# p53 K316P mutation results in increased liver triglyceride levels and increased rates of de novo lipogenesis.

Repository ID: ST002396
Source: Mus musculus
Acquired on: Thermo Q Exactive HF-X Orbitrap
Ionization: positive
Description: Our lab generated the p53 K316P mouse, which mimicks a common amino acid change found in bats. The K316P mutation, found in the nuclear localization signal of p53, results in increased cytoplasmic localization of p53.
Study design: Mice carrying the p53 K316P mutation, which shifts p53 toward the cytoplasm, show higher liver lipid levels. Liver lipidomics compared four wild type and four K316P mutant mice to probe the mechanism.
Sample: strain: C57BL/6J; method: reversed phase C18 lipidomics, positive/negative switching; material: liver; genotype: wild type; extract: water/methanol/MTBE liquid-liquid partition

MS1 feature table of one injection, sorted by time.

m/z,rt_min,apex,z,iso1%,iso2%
218.680,14.99,6.0e6,-,-,-
1843.667,14.99,3.8e6,1,143,-
1179.026,14.99,3.0e6,-,-,-
994.769,14.99,2.1e6,-,-,-
1796.592,15.02,2.5e7,1,126,98
887.806,15.02,2.3e7,-,-,-
1791.636,15.02,1.9e7,1,110,65
1822.606,15.02,1.7e7,1,143,79
1765.619,15.02,1.6e7,1,116,73
685.613,15.02,1.1e7,1,68,-
987.835,15.02,9.1e6,1,78,-
683.598,15.02,6.4e6,1,52,-
1184.841,15.02,4.2e6,-,-,-
944.814,15.02,2.5e6,-,-,-
1770.572,15.04,2.6e7,1,107,73
899.746,15.04,2.4e7,1,59,23
948.894,15.04,2.1e7,1,80,31
962.910,15.04,1.8e7,1,73,21
1744.560,15.04,1.5e7,1,106,60
1740.611,15.04,1.0e7,-,-,-
953.783,15.04,9.7e6,1,31,-
897.820,15.04,2.5e6,-,-,-
663.336,15.04,1.5e6,-,-,-
1014.943,15.06,1.7e7,1,69,28
938.859,15.06,7.1e6,-,-,-
922.873,15.06,5.0e6,-,-,-
921.828,15.06,4.6e6,-,-,-
884.882,15.06,3.2e6,-,-,-
1943.527,15.08,1.5e7,1,141,-
917.793,15.08,8.5e6,1,73,-
1942.524,15.08,7.7e6,-,-,-
1153.011,15.08,6.1e6,1,72,-
994.878,15.08,4.0e6,-,-,-
1180.033,15.08,3.7e6,-,-,-
1013.850,15.08,3.7e6,-,-,-
873.730,15.08,3.4e6,-,-,-
937.898,15.08,2.8e6,-,-,-
1100.979,15.08,2.3e6,-,-,-
923.744,15.08,2.2e6,1,82,-
368.425,15.10,1.2e7,-,-,-
834.792,15.10,5.0e6,-,-,-
865.763,15.10,2.9e6,-,-,-
893.702,15.10,2.5e6,1,49,-
860.770,15.10,2.1e6,-,-,-
777.770,15.10,2.0e6,-,-,-
707.597,15.10,1.7e6,-,-,-
1032.898,15.12,1.1e7,1,76,-
383.368,15.12,8.7e6,1,34,-
758.570,15.12,8.6e6,1,43,-
1883.558,15.12,7.3e6,1,122,-
782.570,15.12,6.9e6,1,52,-
810.601,15.12,5.6e6,1,49,-
806.570,15.12,5.1e6,1,50,-
760.584,15.12,3.5e6,-,-,-
787.605,15.12,3.3e6,1,59,-
1326.126,15.12,2.7e6,1,80,-
768.555,15.12,2.7e6,1,56,-
604.601,15.12,2.6e6,-,-,-
851.714,15.12,2.5e6,-,-,-
745.632,15.12,2.5e6,-,-,-
986.829,15.12,2.2e6,-,-,-
547.473,15.12,2.1e6,-,-,-
919.717,15.12,1.9e6,-,-,-
326.378,15.12,1.9e6,-,-,-
1450.985,15.12,1.8e6,-,-,-
764.523,15.12,1.8e6,-,-,-
269.227,15.12,1.8e6,-,-,-
388.394,15.12,1.5e6,-,-,-
834.602,15.12,1.4e6,-,-,-
970.880,15.15,1.9e7,1,71,-
923.798,15.15,1.7e7,-,-,-
645.582,15.15,1.5e7,1,44,-
1034.910,15.15,1.2e7,1,56,-
950.819,15.15,9.1e6,1,45,-
949.815,15.15,8.5e6,-,-,-
240.232,15.15,3.5e6,-,-,-
768.708,15.15,2.9e6,-,-,-
616.575,15.15,2.9e6,-,-,-
898.734,15.15,2.8e6,-,-,-
831.745,15.15,2.8e6,1,62,-
975.833,15.15,2.7e6,-,-,-
796.740,15.15,2.3e6,-,-,-
671.598,15.15,2.2e6,-,-,-
1159.980,15.15,2.0e6,1,81,-
977.842,15.15,1.8e6,-,-,-
1004.814,15.15,1.7e6,-,-,-
778.771,15.15,1.7e6,-,-,-
764.574,15.15,1.6e6,-,-,-
383.316,15.15,1.2e6,-,-,-
1186.847,15.15,1.2e6,-,-,-
867.778,15.17,2.4e7,1,61,-
1129.011,15.17,1.7e7,1,77,37
495.441,15.17,8.9e6,1,39,-
1102.996,15.17,8.3e6,1,74,34
845.796,15.17,8.1e6,1,65,-
871.812,15.17,4.6e6,-,-,-
1133.967,15.17,4.1e6,1,68,-
829.728,15.17,3.8e6,1,66,-
643.603,15.17,3.4e6,-,-,-
939.779,15.17,3.4e6,1,63,-
1107.951,15.17,2.3e6,1,77,-
794.724,15.17,1.9e6,-,-,-
591.570,15.19,2.6e7,1,47,-
888.840,15.19,1.8e7,1,62,-
593.551,15.19,1.6e7,1,39,-
1155.027,15.19,9.7e6,1,74,-
819.780,15.19,9.6e6,1,59,-
893.792,15.19,8.2e6,1,50,-
647.597,15.19,8.2e6,1,40,-
786.601,15.19,5.3e6,-,-,-
996.895,15.19,3.7e6,1,71,-
1052.020,15.19,2.8e6,-,-,-
1051.016,15.19,2.4e6,-,-,-
1014.853,15.19,2.3e6,-,-,-
1060.930,15.19,2.1e6,-,-,-
1451.993,15.19,2.1e6,-,-,-
1594.483,15.19,1.8e6,-,-,-
709.614,15.19,1.6e6,-,-,-
866.817,15.21,1.4e7,1,55,14
898.894,15.21,7.3e6,1,68,-
617.587,15.21,6.7e6,1,43,-
561.525,15.21,5.6e6,1,43,-
815.746,15.21,5.3e6,-,-,-
810.791,15.21,4.9e6,-,-,-
681.582,15.21,3.6e6,1,49,-
1082.951,15.21,1.5e6,-,-,-
1047.914,15.21,1.4e6,1,78,-
1065.924,15.21,1.3e6,-,-,-
913.844,15.24,5.4e6,-,-,-
1957.577,15.24,4.0e6,1,156,-
1181.044,15.24,3.7e6,1,89,-
1020.896,15.24,1.5e6,1,84,-
332.331,15.24,1.3e6,-,-,-
1059.000,15.26,6.4e6,1,84,-
615.571,15.26,5.0e6,-,-,-
1207.057,15.26,1.3e6,1,91,-
284.331,15.26,1.1e6,-,-,-
312.363,15.26,1.1e6,-,-,-
687.629,15.28,2.4e7,1,44,-
989.851,15.28,2.0e7,1,66,26
979.810,15.28,1.4e7,1,64,29
1042.975,15.28,9.7e6,1,73,25
1005.824,15.28,5.9e6,1,63,41
1068.988,15.28,3.0e6,1,76,-
663.337,15.28,1.2e6,-,-,-
712.645,15.28,1.1e6,-,-,-
522.598,15.28,1.1e6,-,-,-
940.874,15.31,8.8e6,1,81,-
1028.958,15.31,7.8e6,1,77,-
791.786,15.31,7.2e6,1,68,-
923.844,15.31,6.3e6,1,54,-
1054.973,15.31,3.9e6,1,60,-
945.821,15.31,3.5e6,1,66,-
1015.865,15.31,1.9e6,1,52,-
1061.933,15.31,1.8e6,-,-,-
711.630,15.31,1.8e6,-,-,-
808.812,15.31,1.6e6,-,-,-
1875.728,15.31,1.3e6,-,-,-
1022.800,15.31,1.1e6,-,-,-
953.794,15.33,2.7e7,1,67,26
1002.944,15.33,2.0e7,1,60,24
1016.959,15.33,1.8e7,1,76,27
1010.910,15.33,1.7e7,1,75,-
914.856,15.33,1.3e7,1,70,-
897.829,15.33,9.5e6,1,55,-
641.587,15.33,7.1e6,1,42,-
919.808,15.33,5.8e6,1,67,-
1852.651,15.33,3.1e6,1,125,-
1535.440,15.33,2.2e6,1,88,-
1767.004,15.33,1.1e6,-,-,-
927.778,15.35,2.0e7,1,68,21
990.943,15.35,1.8e7,1,68,21
976.927,15.35,1.6e7,1,67,26
1411.219,15.35,4.1e6,1,89,55
1826.635,15.35,3.5e6,1,99,89
949.904,15.35,3.0e6,-,-,-
1801.623,15.35,2.9e6,-,-,-
1201.867,15.35,1.7e6,1,108,-
1022.911,15.35,1.5e6,-,-,-
806.796,15.35,1.5e6,-,-,-
944.773,15.35,1.4e6,-,-,-
868.741,15.35,1.2e6,-,-,-
964.716,15.35,1.1e6,-,-,-
885.789,15.37,1.6e7,1,57,20
966.893,15.37,4.2e6,-,-,-
967.875,15.37,4.0e6,-,-,-
950.912,15.37,3.7e6,1,55,-
369.429,15.37,3.3e6,-,-,-
1185.845,15.37,2.8e6,-,-,-
551.539,15.37,2.0e6,-,-,-
965.929,15.37,2.0e6,-,-,-
864.797,15.37,1.2e6,-,-,-
746.636,15.37,9.7e5,-,-,-
667.604,15.39,2.1e6,-,-,-
949.858,15.39,1.7e6,-,-,-
1092.768,15.39,1.7e6,-,-,-
579.574,15.39,1.6e6,-,-,-
742.683,15.39,1.4e6,-,-,-
630.619,15.39,1.2e6,-,-,-
836.770,15.39,1.2e6,-,-,-
896.851,15.39,9.5e5,-,-,-
369.352,15.41,1.1e7,1,31,-
1183.057,15.41,2.5e6,-,-,-
1162.000,15.41,1.7e6,1,93,-
1062.942,15.41,1.7e6,-,-,-
632.633,15.41,1.7e6,-,-,-
561.561,15.41,1.6e6,-,-,-
889.846,15.41,1.6e6,-,-,-
811.757,15.41,1.4e6,-,-,-
521.457,15.41,1.4e6,-,-,-
1262.156,15.41,1.3e6,1,96,-
808.739,15.41,1.1e6,-,-,-
533.530,15.41,1.1e6,-,-,-
1131.028,15.44,1.6e7,1,84,32
1105.012,15.44,1.0e7,1,78,32
1157.043,15.44,9.2e6,1,76,37
243.288,15.44,7.2e6,-,-,-
831.744,15.44,5.3e6,1,64,25
240.232,15.44,3.8e6,-,-,-
858.827,15.44,3.6e6,-,-,-
1135.983,15.44,3.4e6,1,76,-
365.106,15.44,2.9e6,-,-,-
1006.975,15.44,2.8e6,1,83,-
1109.967,15.44,2.5e6,1,57,-
805.729,15.44,2.0e6,1,81,-
559.545,15.44,2.0e6,-,-,-
953.838,15.44,1.6e6,-,-,-
821.743,15.44,1.5e6,-,-,-
837.772,15.44,1.3e6,-,-,-
998.910,15.46,4.9e6,-,-,-
645.618,15.46,4.6e6,1,50,-
832.813,15.46,4.3e6,1,54,-
1032.991,15.46,3.4e6,1,76,27
535.546,15.46,2.4e6,-,-,-
1015.961,15.46,1.7e6,-,-,-
946.880,15.48,2.7e7,1,64,25
643.603,15.48,7.1e6,1,51,-
1394.190,15.48,2.3e6,1,95,50
1184.062,15.48,2.0e6,-,-,-
784.584,15.48,2.0e6,-,-,-
671.634,15.48,1.8e6,-,-,-
769.711,15.48,1.3e6,-,-,-
918.756,15.48,9.3e5,-,-,-
355.285,15.48,8.0e5,-,-,-
920.864,15.50,2.4e7,1,59,21
972.896,15.50,2.1e7,1,69,-
563.540,15.50,1.6e7,1,42,-
619.603,15.50,1.5e7,1,47,-
916.872,15.50,1.1e7,1,66,19
740.677,15.50,8.3e6,-,-,-
647.598,15.50,8.1e6,1,43,-
1036.926,15.50,6.9e6,1,77,-
621.582,15.50,5.0e6,1,46,-
921.824,15.50,3.5e6,1,47,-
675.630,15.50,3.3e6,1,45,-
977.847,15.50,2.5e6,-,-,-
899.843,15.50,2.4e6,-,-,-
834.757,15.50,1.4e6,-,-,-
439.379,15.50,9.5e5,-,-,-
620.571,15.50,8.5e5,-,-,-
864.839,15.53,2.4e7,1,62,18
869.794,15.53,1.5e7,1,55,15
617.587,15.53,1.5e7,1,46,-
589.556,15.53,8.8e6,1,39,-
895.810,15.53,7.2e6,1,60,-
847.813,15.53,5.1e6,1,56,-
673.614,15.53,4.7e6,1,44,-
649.613,15.53,3.2e6,1,45,-
885.773,15.53,3.0e6,-,-,-
873.828,15.53,2.3e6,-,-,-
948.935,15.53,2.1e6,-,-,-
926.925,15.53,1.5e6,-,-,-
974.951,15.53,1.1e6,-,-,-
929.754,15.53,1.0e6,-,-,-
933.790,15.53,1.0e6,-,-,-
979.857,15.53,9.4e5,-,-,-
1209.072,15.53,9.3e5,1,77,-
701.645,15.53,8.7e5,-,-,-
619.311,15.53,7.6e5,-,-,-
538.492,15.53,7.1e5,-,-,-
593.587,15.55,2.5e7,1,41,11
890.855,15.55,1.7e7,1,65,23
838.824,15.55,9.8e6,1,63,-
843.779,15.55,7.4e6,1,54,-
894.848,15.55,6.6e6,1,50,-
537.524,15.55,6.1e6,1,36,-
999.915,15.55,3.6e6,-,-,-
1125.048,15.55,1.9e6,1,75,-
884.845,15.55,1.8e6,-,-,-
846.826,15.55,1.5e6,-,-,-
682.599,15.55,9.4e5,-,-,-
766.537,15.55,6.6e5,-,-,-
927.742,15.55,6.6e5,-,-,-
992.747,15.55,6.4e5,-,-,-
687.629,15.59,2.7e7,1,50,-
1012.927,15.59,1.9e7,1,71,27
741.680,15.59,4.0e6,-,-,-
1017.883,15.59,1.8e6,1,71,-
656.582,15.59,1.3e6,-,-,-
1803.513,15.59,1.2e6,1,110,-
695.634,15.59,1.1e6,-,-,-
1008.743,15.59,7.3e5,-,-,-
1033.856,15.59,7.0e5,-,-,-
968.908,15.62,3.0e6,1,81,-
713.646,15.62,2.7e6,1,50,-
715.660,15.62,2.6e6,1,41,-
1097.018,15.62,2.5e6,1,79,-
951.875,15.62,1.6e6,1,60,-
1089.018,15.62,1.5e6,-,-,-
1804.016,15.62,1.1e6,2,119,-
1405.220,15.62,1.0e6,-,-,-
1115.032,15.62,1.0e6,1,78,-
1024.926,15.62,9.2e5,-,-,-
343.296,15.64,1.4e6,-,-,-
371.327,15.64,9.0e5,-,-,-
329.168,15.64,8.6e5,-,-,-
964.715,15.64,7.8e5,-,-,-
765.578,15.64,7.5e5,-,-,-
1080.800,15.64,7.0e5,-,-,-
1127.063,15.66,2.5e7,1,84,37
965.852,15.66,1.5e7,1,68,24
991.867,15.66,1.2e7,1,67,22
981.825,15.66,5.5e6,1,69,32
1044.990,15.66,4.9e6,1,71,32
942.891,15.66,4.5e6,1,68,-
1030.975,15.66,4.2e6,1,75,-
1007.841,15.66,4.2e6,1,65,30
1071.006,15.66,3.6e6,1,68,32
1110.036,15.66,3.2e6,1,82,-
1056.990,15.66,2.9e6,1,81,38
925.861,15.66,2.6e6,1,68,-
669.619,15.66,1.9e6,-,-,-
994.921,15.66,1.7e6,1,65,-
1701.256,15.66,1.2e6,-,-,-
885.786,15.66,1.2e6,-,-,-
947.840,15.66,1.2e6,-,-,-
1503.254,15.66,9.0e5,-,-,-
1148.996,15.66,8.5e5,-,-,-
734.570,15.66,6.6e5,-,-,-
497.448,15.66,6.0e5,-,-,-
751.564,15.66,5.4e5,-,-,-
635.598,15.69,2.3e7,1,47,11
689.644,15.69,1.7e7,1,47,13
939.836,15.69,1.2e7,1,68,24
1018.975,15.69,3.9e6,1,71,-
955.809,15.69,3.9e6,1,65,-
1004.957,15.69,3.3e6,1,59,-
1736.589,15.69,1.2e6,1,60,-
1477.240,15.69,9.3e5,1,104,-
890.817,15.69,8.4e5,-,-,-
310.311,15.69,7.3e5,-,-,-
815.702,15.69,7.2e5,-,-,-
945.777,15.69,5.8e5,-,-,-
913.821,15.71,3.6e6,1,76,25
579.572,15.71,2.6e6,1,41,-
1185.073,15.71,1.6e6,1,78,47
992.957,15.71,1.0e6,-,-,-
978.942,15.71,8.3e5,-,-,-
864.800,15.71,7.1e5,-,-,-
1167.065,15.71,6.8e5,-,-,-
792.710,15.71,6.8e5,-,-,-
1133.043,15.73,4.8e6,1,81,39
1159.059,15.73,4.7e6,1,76,40
1479.277,15.73,3.4e6,1,106,58
565.520,15.73,1.5e6,-,-,-
607.602,15.73,1.4e6,-,-,-
1035.006,15.73,1.1e6,-,-,-
1137.997,15.73,1.0e6,-,-,-
1164.014,15.73,9.0e5,-,-,-
1141.050,15.73,8.0e5,1,92,-
1453.236,15.73,7.9e5,-,-,-
835.605,15.73,7.9e5,-,-,-
865.803,15.73,7.1e5,-,-,-
835.762,15.73,7.0e5,-,-,-
1683.248,15.73,6.5e5,-,-,-
739.664,15.73,5.8e5,-,-,-
561.562,15.76,1.8e6,-,-,-
1107.028,15.76,1.4e6,1,78,-
833.762,15.76,1.0e6,-,-,-
886.861,15.76,9.7e5,-,-,-
1211.087,15.76,7.6e5,-,-,-
1038.940,15.78,3.8e6,1,78,-
834.829,15.78,2.6e6,1,57,-
860.845,15.78,2.2e6,1,66,-
662.719,15.78,1.9e6,-,-,-
839.788,15.78,9.9e5,-,-,-
1026.941,15.78,9.2e5,-,-,-
1312.211,15.78,5.8e5,-,-,-
645.619,15.80,8.1e6,1,48,-
535.546,15.80,2.9e6,1,38,-
673.650,15.80,2.4e6,1,43,-
970.925,15.80,1.6e6,1,80,-
901.860,15.80,1.0e6,-,-,-
563.577,15.80,9.4e5,-,-,-
1330.220,15.80,9.1e5,1,116,-
806.725,15.80,4.8e5,-,-,-
974.913,15.83,9.9e6,1,68,23
918.887,15.83,6.7e6,1,65,19
647.634,15.83,6.5e6,1,54,11
944.906,15.83,5.3e6,1,67,-
